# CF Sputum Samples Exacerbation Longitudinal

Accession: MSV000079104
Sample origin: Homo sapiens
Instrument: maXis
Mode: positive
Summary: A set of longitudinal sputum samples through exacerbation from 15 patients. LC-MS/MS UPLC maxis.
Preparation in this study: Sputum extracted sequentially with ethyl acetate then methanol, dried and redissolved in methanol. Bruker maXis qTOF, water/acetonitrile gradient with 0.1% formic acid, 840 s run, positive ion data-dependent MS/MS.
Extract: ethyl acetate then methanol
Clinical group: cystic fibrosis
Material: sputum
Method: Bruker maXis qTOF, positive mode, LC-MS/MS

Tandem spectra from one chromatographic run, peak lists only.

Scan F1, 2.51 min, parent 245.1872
101.9763 48
131.9784 52
132.9014 43
134.9437 95
152.9514 45
157.1044 50
161.9558 52
174.9039 56
176.8987 100
177.8775 46
186.9052 57
191.9506 45
204.9093 52
239.9385 48

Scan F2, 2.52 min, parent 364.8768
129.1045 80
159.1114 88
169.0992 100
244.1651 82
279.0427 49
288.2060 82
293.9101 60
301.1913 50
302.8723 50
311.8953 52
315.1938 52
316.3892 85
323.8696 50
330.9001 50

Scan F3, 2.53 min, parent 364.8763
129.1020 100
130.0875 44
147.1100 40
169.0981 55
199.1097 60
200.1070 33
226.1579 52
227.1021 87
227.1471 44
228.1087 32
244.1679 68
264.8915 35
297.1563 37
305.8673 39

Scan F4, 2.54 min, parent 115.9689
79.8317 77
89.9303 79
110.9768 100

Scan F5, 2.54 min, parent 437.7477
127.0877 100
155.0823 65
201.1266 41
285.3547 38
290.9003 57
293.8964 46
297.1741 39
314.3852 39
332.0808 46
362.0956 37
364.6944 38
371.0193 37
380.2280 62
383.8516 48

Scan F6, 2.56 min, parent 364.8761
129.1039 97
130.0844 27
136.0818 26
141.1043 72
169.0988 63
186.1275 32
199.1101 64
226.1564 36
227.1025 71
241.1365 24
244.1670 100
254.1525 23
305.8749 24
315.2036 46

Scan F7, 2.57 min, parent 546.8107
199.1087 89
205.0176 69
263.0581 77
400.7813 68
403.2234 66
412.9054 71
430.8194 71
433.7241 70
433.7600 70
434.2697 67
479.8256 100
527.0001 70
537.5723 74
537.6599 68

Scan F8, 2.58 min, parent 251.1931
129.1025 52
130.1057 21
132.1019 39
172.9716 25
192.9393 47
194.9373 30
198.9276 23
200.9492 26
214.9201 22
216.9317 37
219.9382 22
224.1731 23
234.9484 100
239.9296 27

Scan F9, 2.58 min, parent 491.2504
119.0801 35
130.1034 29
145.0965 100
173.0913 68
202.1213 42
230.1158 65
243.1306 32
244.1725 31
357.8700 28
359.1659 37
406.0858 29
422.8428 31
430.8607 35
451.8524 34

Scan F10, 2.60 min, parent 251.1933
120.0821 24
129.1022 100
130.0929 26
132.1042 29
169.1743 38
173.9288 23
179.9326 24
197.1654 44
200.9499 33
211.9486 27
214.9567 24
224.9635 24
230.9338 28
234.9459 48

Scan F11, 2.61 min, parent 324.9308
110.0718 100
129.1021 57
141.1002 36
147.0795 36
147.1133 39
198.9535 42
200.1483 26
234.1449 39
239.9944 28
248.1151 26
262.9391 31
270.9286 34
282.8958 26
293.8180 29

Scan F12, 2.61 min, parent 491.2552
114.0574 19
119.0839 29
129.1021 28
140.0879 22
230.1166 100
243.1300 23
342.1322 46
345.7166 20
359.1624 46
369.7017 19
371.4027 19
407.7037 20
413.0658 20
481.9860 22

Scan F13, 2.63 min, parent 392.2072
100.0401 25
110.0731 55
133.0613 73
215.1375 66
253.1261 34
263.1133 26
281.1237 100
303.6694 31
336.8718 27
338.1468 68
339.1580 27
354.1785 36
354.6730 32
383.6996 27

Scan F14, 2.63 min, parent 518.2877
111.0760 18
157.0977 22
187.1447 24
188.1507 15
215.1410 34
217.1191 100
223.0957 12
239.0734 14
244.1001 15
302.1720 19
304.1498 20
305.1487 17
375.8767 14
461.2245 13

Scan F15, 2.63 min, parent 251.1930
129.1051 47
134.9460 28
154.9541 23
163.9348 20
164.9276 25
174.0181 20
194.9080 54
198.9195 30
203.8907 20
204.9122 20
210.9617 21
216.9362 24
232.9743 22
234.9444 100

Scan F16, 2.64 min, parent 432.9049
143.1183 100
156.0883 73
187.1055 73
197.1330 70
199.1866 70
244.1871 55
302.1419 55
318.3179 66
335.3638 55
349.1480 58
349.3637 54
356.9259 58
371.1879 57
373.8422 55

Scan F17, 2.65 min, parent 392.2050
133.0589 69
145.0614 57
149.0265 100
257.1555 51
264.8235 50
284.1222 50
302.9775 49
332.1823 48
335.7210 50
338.1553 90
344.6961 49
355.1895 54
366.8627 48
371.8823 64

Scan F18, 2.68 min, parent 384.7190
129.1036 63
136.0754 37
147.1134 30
155.0818 59
173.0954 79
183.0763 34
211.1457 31
226.1621 51
240.1384 31
244.1654 100
313.1916 30
323.1009 29
325.1902 60
341.1833 34

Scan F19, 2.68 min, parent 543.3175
129.1030 100
147.1154 38
209.1100 40
236.1926 39
248.1609 91
312.9717 40
332.0590 43
369.2109 39
369.8203 40
395.4853 63
407.4265 39
428.7317 41
488.2059 39
492.4056 45

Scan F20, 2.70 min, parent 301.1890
120.0799 17
129.1030 100
130.1051 34
132.1012 20
183.1277 27
195.1106 18
200.1521 25
212.1055 21
213.0875 50
227.1152 17
240.1343 28
255.1080 33
272.1368 86
289.1626 27

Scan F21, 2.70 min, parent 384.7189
129.1037 65
136.0736 47
173.0906 70
201.1303 81
211.1448 51
227.1118 58
235.1264 51
244.1686 100
249.0376 53
262.9806 49
267.1174 69
325.1886 51
341.1847 48
371.2212 61

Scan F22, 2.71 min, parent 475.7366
129.1040 100
182.0317 43
213.1265 46
232.1302 54
254.1343 55
338.0882 45
373.8422 43
406.6595 47
408.4716 44
409.9290 45
417.2042 53
433.1523 42
437.6873 46
454.7252 46

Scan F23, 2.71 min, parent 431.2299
129.1025 85
141.1007 100
159.0763 30
169.0972 44
203.1071 30
217.1216 40
229.1594 32
246.1429 31
294.9053 31
341.1812 49
367.1554 27
388.9043 30
395.7039 32
396.2058 43

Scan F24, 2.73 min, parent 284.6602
107.0503 35
124.0876 54
129.1029 93
147.1133 32
167.0429 31
216.0565 32
223.2028 33
234.9372 34
260.9052 49
262.9335 59
263.1431 43
267.9124 31
269.9457 34
281.1246 100

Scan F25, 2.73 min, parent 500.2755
86.0974 18
129.1017 100
170.0296 18
197.1257 22
198.1291 20
222.1251 21
240.1365 95
241.0871 20
286.1376 30
299.0847 21
351.1764 21
369.1816 48
377.3444 19
387.1832 21

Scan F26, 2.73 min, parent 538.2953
129.1019 67
143.1201 59
155.0813 59
382.3830 41
415.8858 41
421.7181 41
424.4901 44
429.0078 53
452.8090 44
462.2423 40
494.1206 40
501.9999 42
507.4983 100
536.2460 45

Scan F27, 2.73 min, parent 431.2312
141.1044 36
169.0949 56
226.1232 34
229.1555 100
244.1653 33
255.1615 28
256.1372 32
321.6965 33
344.2343 28
365.6931 29
386.3824 32
388.8956 32
411.2355 30
431.2285 41

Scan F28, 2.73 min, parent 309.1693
110.0694 55
120.0807 100
129.0665 66
129.1045 65
142.0840 63
152.0764 48
173.0847 42
186.0844 40
187.1090 58
192.0581 45
201.1256 96
228.1688 44
242.8993 44
288.2041 52

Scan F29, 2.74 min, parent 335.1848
102.0540 41
120.0663 57
130.0897 42
136.0753 100
209.0984 42
253.1250 37
263.1156 54
264.0999 52
265.1248 40
276.8866 61
281.1274 97
292.1294 44
320.1415 65
322.1854 44

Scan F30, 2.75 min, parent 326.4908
124.0510 24
129.1023 100
136.0740 32
146.0723 22
155.1251 24
194.0851 28
219.0713 22
231.0911 22
237.9423 25
252.1092 25
257.2002 22
266.1400 22
268.1079 42
300.9438 22

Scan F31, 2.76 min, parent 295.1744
111.0718 30
114.0744 31
119.0505 31
130.0896 60
136.0772 100
147.1125 47
156.0786 78
170.0630 69
184.0964 37
187.1444 49
201.1223 35
214.9163 31
224.8918 41
278.9027 39

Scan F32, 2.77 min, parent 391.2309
110.0729 72
118.0862 59
126.0554 67
129.1016 100
136.0772 70
149.0235 94
169.0966 77
173.1257 62
185.1661 70
213.1619 99
256.1225 67
336.8743 60
350.2012 70
360.2203 61

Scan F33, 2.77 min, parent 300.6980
110.0705 47
115.0885 38
136.0732 66
140.0776 27
157.1326 100
169.0977 40
175.1198 28
185.1300 62
208.0769 27
210.0983 27
211.1199 52
260.2003 30
276.9390 30
283.0765 31

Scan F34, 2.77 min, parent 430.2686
110.0762 41
118.0874 61
129.1049 55
130.0853 41
131.1188 100
132.1049 47
136.0812 65
172.1084 44
189.1251 67
208.0980 46
229.1556 62
242.1516 51
294.8957 63
299.1736 87

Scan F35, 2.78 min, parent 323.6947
98.0575 51
118.0876 52
129.1007 100
146.9806 49
182.1283 52
211.1265 54
212.9493 50
227.0249 50
257.1172 50
262.0391 51
262.9271 74
271.1504 52
274.1244 59
290.9031 87

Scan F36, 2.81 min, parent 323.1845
120.0813 43
129.1061 94
136.0780 79
141.1052 51
157.1344 90
175.1209 48
197.1263 46
227.1037 44
269.1221 100
269.1713 77
270.1266 44
285.2026 44
286.1567 45
299.0916 43

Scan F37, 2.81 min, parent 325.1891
136.0776 94
148.1168 67
157.1322 65
176.0376 61
199.1107 85
202.0732 64
227.1033 65
244.0918 68
244.1687 100
265.1151 68
268.1412 67
285.2875 79
286.1551 79
299.9044 63

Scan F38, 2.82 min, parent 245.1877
103.0503 34
117.9348 35
120.0829 100
143.9934 36
172.0520 38
183.9512 43
193.9188 41
203.9191 40
216.9057 34
222.9471 41
230.9328 64
234.9446 36
239.9358 35
240.9338 35

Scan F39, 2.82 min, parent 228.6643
115.0851 38
128.9573 28
129.1041 100
140.9616 27
164.9199 32
176.9789 27
182.1713 27
183.1484 43
186.9659 38
190.9510 26
194.9073 46
195.0957 27
201.9459 28
210.1563 37

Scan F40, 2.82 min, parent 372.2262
113.0691 29
120.0777 25
129.1024 100
136.0749 41
171.1114 28
180.9473 21
183.1100 23
186.0887 25
198.9554 28
215.1416 70
329.6625 21
342.1696 24
349.2187 25
366.1058 26

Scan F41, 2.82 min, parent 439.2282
141.1008 53
143.1154 69
169.1005 83
205.0632 61
215.1431 61
223.0363 46
319.9035 54
331.8668 51
354.1819 96
357.1515 56
370.0768 48
378.1451 64
379.9041 52
404.7359 100

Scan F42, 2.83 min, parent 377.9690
110.0829 62
120.0832 69
129.1030 74
181.0957 57
201.1266 76
205.1259 53
256.0938 56
256.1808 100
312.9128 67
320.1100 56
325.1704 57
327.1055 58
330.9257 56
373.1576 68

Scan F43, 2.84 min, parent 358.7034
118.0858 97
120.0805 100
129.1011 67
157.1119 57
176.1300 48
255.1456 50
281.7822 51
286.1601 57
295.1396 46
312.1423 63
326.8608 48
329.1972 48
354.1751 47
357.1884 80

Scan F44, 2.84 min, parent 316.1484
110.0702 66
112.0870 34
120.0824 74
129.1035 89
136.0752 37
173.1304 31
180.9485 39
235.0813 34
253.0935 47
287.0893 28
296.9117 32
305.0970 32
308.1032 100
309.1049 28

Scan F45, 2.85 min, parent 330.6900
107.0482 43
116.0706 37
129.1030 100
132.1000 40
147.1118 41
173.0989 35
186.1240 44
188.0688 37
197.1107 35
201.1258 85
240.1146 41
285.0623 35
294.1626 45
299.8975 35

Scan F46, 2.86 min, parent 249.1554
110.0840 16
113.1063 18
120.0823 29
129.1033 100
130.1057 16
141.1023 23
151.1330 15
193.0689 17
204.9378 17
204.9635 17
222.1307 18
224.1069 16
238.9196 16
240.1357 46

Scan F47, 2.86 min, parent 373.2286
129.1031 100
132.1007 27
134.9443 18
180.1168 18
184.0962 25
201.1250 99
202.1258 25
213.1265 27
215.1406 29
240.1343 62
260.1990 21
307.2113 26
312.8837 18
357.2178 19

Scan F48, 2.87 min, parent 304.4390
129.1056 100
141.1049 42
198.1291 48
227.8849 43
232.9312 47
233.9042 33
238.1051 30
260.9224 42
261.1346 33
261.9117 42
263.1743 31
263.9037 50
280.9490 33
289.1494 36

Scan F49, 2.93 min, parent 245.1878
111.0844 38
129.1042 100
134.9928 48
139.9984 46
140.1185 43
178.9036 41
183.0508 47
196.9570 56
200.9178 48
212.9174 52
216.9174 43
222.9204 51
234.8914 54
240.8893 40

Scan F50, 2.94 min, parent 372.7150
120.0821 42
129.1038 96
143.1147 22
160.0895 21
173.1295 100
185.0589 37
186.1271 23
201.1228 20
215.1383 21
229.1560 49
231.0579 22
240.1345 29
297.1639 22
322.1945 20

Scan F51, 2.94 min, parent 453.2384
129.1040 37
136.0757 100
201.1191 59
229.1541 36
231.1214 30
258.1426 31
312.1027 30
324.1642 31
329.1713 27
370.1840 39
375.1864 32
409.1476 29
433.5294 30
437.2294 29

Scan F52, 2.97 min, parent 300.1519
107.0523 66
111.0991 59
120.0803 78
129.1047 100
165.0554 75
178.1085 56
191.0802 67
209.9483 58
212.9174 56
244.1716 73
251.0643 58
258.0851 56
284.6861 60
289.1020 64

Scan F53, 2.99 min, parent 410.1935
129.1033 100
136.0781 39
141.1026 30
156.0734 26
195.0832 24
197.1319 26
201.1235 48
227.1172 26
242.0924 27
292.9060 23
316.8506 29
332.8610 30
341.2402 22
348.6833 21

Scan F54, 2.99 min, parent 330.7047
110.0709 72
115.0970 39
120.0876 57
129.1008 82
136.0772 92
156.0773 74
174.0811 38
201.1368 49
217.0845 36
230.1602 37
237.1220 90
253.1280 100
255.9473 38
291.1682 42

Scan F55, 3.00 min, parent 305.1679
118.0840 42
120.0799 36
129.1019 100
139.0932 30
172.0781 37
173.1297 82
184.1128 33
209.0961 66
226.1189 71
244.1280 25
245.1221 24
272.9164 28
281.1444 24
295.1909 33

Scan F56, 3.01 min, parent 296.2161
116.0719 53
125.1104 50
129.1034 70
173.1264 70
177.0662 49
203.9220 49
206.0954 55
206.7653 62
214.9141 50
225.1098 51
226.1681 49
250.9382 100
254.9644 51
274.2100 91

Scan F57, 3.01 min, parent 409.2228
129.1005 49
130.0886 39
132.1042 41
136.0784 45
143.1192 69
159.0746 43
193.0952 100
201.1253 76
301.1361 41
317.1153 41
359.2529 45
363.1492 40
370.8837 59
407.1872 60

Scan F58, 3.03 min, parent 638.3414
120.1104 37
127.0827 38
215.1405 100
363.8322 37
369.8663 38
372.1855 36
460.7502 40
484.9310 40
505.9763 45
507.2260 38
531.2737 49
573.2657 37
599.7634 36
608.5392 42

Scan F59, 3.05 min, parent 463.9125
110.0704 86
118.0862 55
120.0827 76
129.1003 46
166.0593 47
200.1399 44
215.1427 100
216.0987 50
216.1403 65
243.1319 45
265.1520 50
370.8875 51
443.2466 60
451.6705 42

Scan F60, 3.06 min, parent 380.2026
97.0393 33
120.0820 100
129.1020 45
132.1029 42
160.0416 53
171.1109 39
201.1228 63
235.1066 89
291.8121 38
292.1119 34
305.1895 34
338.9010 38
341.8953 36
360.9047 35

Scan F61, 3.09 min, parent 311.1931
110.0713 42
129.1019 47
132.1017 12
138.0664 11
157.1352 78
158.1389 17
162.1037 18
166.0635 37
207.1250 45
209.1064 34
235.1196 100
236.1252 14
270.9193 11
306.1596 14

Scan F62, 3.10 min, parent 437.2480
110.0736 90
120.0816 54
129.0998 100
166.0617 55
166.0884 51
212.1079 52
228.1357 61
240.1382 45
299.9009 50
306.1855 56
335.0577 44
350.8868 48
383.1929 72
393.2036 50

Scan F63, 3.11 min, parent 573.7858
194.0824 53
214.1214 65
222.1218 54
343.1625 59
401.4948 57
410.1425 62
424.2640 53
442.2357 100
465.2338 54
484.2271 86
486.2356 53
565.0186 61
566.2872 52
572.2416 77

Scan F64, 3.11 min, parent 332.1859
117.9968 73
120.0808 100
130.0648 61
147.1205 83
170.0581 69
173.1309 89
193.0136 62
224.0986 63
269.7300 68
283.1670 63
284.1323 61
288.1529 87
292.8976 88
311.1401 77

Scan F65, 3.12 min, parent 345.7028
106.0539 44
120.0814 100
188.1111 52
191.1167 43
199.1098 35
217.1218 54
226.1321 37
231.1228 40
264.3314 40
269.9261 35
272.0557 51
287.1527 66
304.8845 35
314.1100 36

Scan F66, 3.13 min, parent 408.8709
102.0557 69
110.0704 59
120.0793 65
129.1043 54
130.0626 100
136.0752 68
145.0974 62
159.0738 72
188.0725 61
195.1166 55
215.1405 69
244.1136 57
292.9010 67
402.2089 72

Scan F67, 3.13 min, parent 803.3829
415.2606 100
416.2616 35
417.2608 34
424.2250 43
442.2334 38
486.1984 34
537.1906 58
559.3126 35
573.2233 39
613.3255 42
668.2929 65
669.3058 34
686.3037 50
787.8190 34

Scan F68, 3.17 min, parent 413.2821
127.0852 57
129.1040 100
155.0825 42
182.0800 40
199.1817 58
229.1611 42
241.1438 40
258.1469 40
276.1513 33
283.1823 36
301.1339 36
334.8635 52
370.8781 47
371.1649 37

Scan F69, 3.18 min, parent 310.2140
117.9975 53
120.0799 47
127.0875 78
129.1013 100
150.0194 43
184.0700 42
197.1666 55
212.9261 46
217.9034 45
224.9097 64
242.9242 47
247.1004 44
270.9156 70
299.9044 43

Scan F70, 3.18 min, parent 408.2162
120.0821 38
130.0661 32
136.0765 53
146.0573 62
159.0943 38
188.0724 100
189.0753 42
255.1087 32
283.1569 27
308.1493 26
350.8794 32
355.1571 34
358.6889 37
367.1989 46

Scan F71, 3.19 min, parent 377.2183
120.0787 84
200.1483 58
242.1938 48
276.8925 100
279.0992 42
294.9101 46
295.1841 57
310.9160 44
312.9180 75
313.2298 56
340.8089 48
356.1646 46
356.6740 42
377.2188 57

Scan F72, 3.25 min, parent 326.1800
102.0520 55
113.1114 49
120.0827 49
129.1033 65
156.1008 63
171.0758 60
201.1294 82
225.1008 69
244.9131 64
245.8992 50
262.9314 100
280.9483 50
308.6631 50
322.0964 54

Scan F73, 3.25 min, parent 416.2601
102.0553 62
120.0839 37
156.0760 39
159.0863 39
200.1412 100
228.1387 36
270.1927 61
284.1304 45
285.1295 32
286.1402 35
300.1663 45
376.2088 34
383.2784 74
384.2839 32

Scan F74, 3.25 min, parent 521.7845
132.1042 73
144.0708 54
159.0941 72
185.1282 69
187.1052 68
243.1352 54
313.2271 100
314.6993 56
323.0758 60
323.1752 85
341.2220 69
375.7262 93
412.2694 69
442.4864 72

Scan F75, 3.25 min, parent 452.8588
116.0706 37
120.0810 100
159.0780 54
173.1292 87
226.0573 37
251.1181 47
348.7799 36
363.6537 39
365.8279 36
366.8716 41
371.7326 39
407.9247 39
440.4939 40
450.6602 42

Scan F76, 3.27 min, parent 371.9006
120.0803 100
129.1026 67
137.0074 43
141.1049 47
143.1181 98
159.0928 91
166.0863 64
233.1284 47
246.1066 48
253.0771 42
277.1463 42
317.6862 41
354.8824 49
370.1151 46

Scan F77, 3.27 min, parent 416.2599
120.0811 100
132.1044 49
143.1192 52
156.0782 58
199.1276 49
242.2052 53
298.1252 52
302.8896 52
343.6807 55
350.8906 70
355.2895 55
357.0800 50
383.2839 85
394.2224 53

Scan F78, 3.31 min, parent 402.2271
120.0847 16
129.1022 15
136.0772 16
159.0913 15
166.0925 16
173.1293 100
195.1096 11
212.1166 12
254.1646 21
272.1541 13
293.1565 16
302.1667 18
304.2454 11
384.2023 26

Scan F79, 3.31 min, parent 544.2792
102.0559 31
129.1027 38
188.0702 91
199.1798 30
201.1249 27
205.0981 56
242.1501 29
243.1681 27
313.1883 48
412.2638 80
415.2351 31
498.4972 100
507.5051 78
544.2817 38

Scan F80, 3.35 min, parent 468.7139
110.0748 40
132.0846 37
132.0990 30
159.0936 100
170.0635 62
190.0692 38
240.1283 32
247.0745 35
258.1487 31
302.1143 31
352.8661 30
370.8806 45
372.8826 35
460.2047 35

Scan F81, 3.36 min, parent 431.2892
110.0720 33
120.0825 25
129.1044 20
154.0487 16
157.1394 19
173.1303 100
201.1257 31
231.1759 19
268.1144 15
274.8959 17
277.0714 15
311.1085 17
312.9122 18
319.1564 27

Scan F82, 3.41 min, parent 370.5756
112.0851 85
120.0807 72
129.1065 100
147.1101 53
218.1520 78
242.2014 90
258.0978 60
270.1894 54
279.0893 53
284.1229 90
336.8711 71
338.8974 53
355.2848 91
365.6625 53

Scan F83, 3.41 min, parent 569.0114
129.1011 75
199.1813 62
215.1442 59
227.1763 100
253.1238 65
296.1957 69
314.2066 76
351.6963 46
381.2031 45
409.9048 48
427.0438 46
452.4152 45
456.2713 51
563.3358 44

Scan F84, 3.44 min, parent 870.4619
220.1537 70
231.1153 64
243.1309 66
257.1283 64
359.2194 85
423.2317 70
497.2356 97
628.3312 100
642.3091 68
655.4462 71
740.3668 66
811.3927 70
819.3829 69
842.8718 71

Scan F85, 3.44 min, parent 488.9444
120.0856 93
129.1046 54
136.0724 57
160.0769 80
171.1171 52
240.1331 57
312.9173 100
360.8431 53
366.7382 56
387.1700 77
387.3806 62
388.8933 66
424.1667 57
444.7563 54

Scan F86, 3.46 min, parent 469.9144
130.0952 48
183.0831 100
215.1457 55
243.1391 62
272.1622 79
355.8701 58
378.1683 51
396.6682 51
409.3731 52
412.6637 54
413.7335 58
420.6739 71
454.1991 49
461.2015 52

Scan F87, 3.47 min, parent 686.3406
120.0767 47
145.0605 39
187.1420 44
229.1573 41
235.0897 47
286.1805 100
303.1324 44
327.1415 42
459.2296 43
517.2145 37
542.6647 33
626.2222 42
681.2944 47
683.3075 45

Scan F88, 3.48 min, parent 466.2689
136.0739 51
169.1018 43
294.1694 40
318.1155 36
318.1957 37
331.8849 38
353.8756 49
387.1261 36
388.9006 100
406.9193 38
409.7758 35
446.2588 47
455.7061 36
466.2732 47

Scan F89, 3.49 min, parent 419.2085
120.0824 100
166.0882 75
183.1073 47
271.2007 48
301.6716 51
302.2249 46
318.1155 55
327.2158 47
333.3913 47
333.8712 46
358.3824 47
371.6789 48
381.6750 49
390.3476 45

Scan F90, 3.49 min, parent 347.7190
110.0717 59
120.0813 45
132.1040 42
210.1646 25
223.1561 50
224.1594 25
235.1172 26
251.1504 100
252.1590 25
268.1786 23
290.1079 23
306.7053 28
322.2072 23
344.1743 41

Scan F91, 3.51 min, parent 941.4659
168.0625 51
216.1326 42
445.8146 40
478.2183 43
482.2089 40
596.2933 66
603.2974 48
698.7025 44
741.3526 100
742.3595 66
875.0677 48
878.4621 50
937.4149 41
941.4692 52
